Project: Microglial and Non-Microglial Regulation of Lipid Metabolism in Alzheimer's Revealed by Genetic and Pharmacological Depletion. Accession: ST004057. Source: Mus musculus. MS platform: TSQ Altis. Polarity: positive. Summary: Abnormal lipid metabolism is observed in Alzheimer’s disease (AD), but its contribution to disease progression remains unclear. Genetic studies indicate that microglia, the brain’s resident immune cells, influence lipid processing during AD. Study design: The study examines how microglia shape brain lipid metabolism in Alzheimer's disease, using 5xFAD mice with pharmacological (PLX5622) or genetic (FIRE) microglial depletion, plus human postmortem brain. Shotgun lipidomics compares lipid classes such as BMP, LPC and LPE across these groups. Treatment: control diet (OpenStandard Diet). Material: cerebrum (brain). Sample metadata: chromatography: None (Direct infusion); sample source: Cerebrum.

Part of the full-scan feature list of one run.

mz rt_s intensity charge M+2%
467.2 2 2.9e5 - -
468.1 2 2.4e5 - -
184.1 2 2.2e5 - -
546.3 2 2.2e5 - -
226.0 2 2.2e5 - -
360.2 2 9.2e4 - -
537.2 2 4.8e4 - -
302.1 3 4.2e5 - -
506.3 3 2.3e5 1 -
435.1 3 1.9e5 - -
434.3 3 1.6e5 - -
190.0 3 1.2e5 - -
575.4 3 9.7e4 - -
584.3 3 8.1e4 - -
432.1 3 6.3e4 - -
213.1 4 2.6e6 1 -
327.2 4 1.6e6 1 -
245.0 4 1.0e6 - -
185.0 4 6.0e5 - -
212.1 4 2.0e5 - -
425.2 4 1.7e5 - -
478.2 4 1.4e5 - -
424.3 4 1.2e5 - -
531.1 4 6.6e4 - -
550.3 4 6.5e4 - -
557.3 4 5.8e4 1 -
454.2 4 5.5e4 - -
291.1 5 6.9e5 1 -
464.3 5 4.2e5 - -
465.2 5 2.8e5 - -
293.1 5 2.4e5 - -
524.2 5 2.0e5 1 -
523.2 5 2.0e5 - -
466.2 5 1.5e5 - -
206.0 5 1.0e5 - -
244.0 5 1.0e5 - -
599.4 5 5.7e4 - -
474.3 5 4.1e4 - -
366.0 5 1.8e6 - -
279.1 5 1.1e6 - -
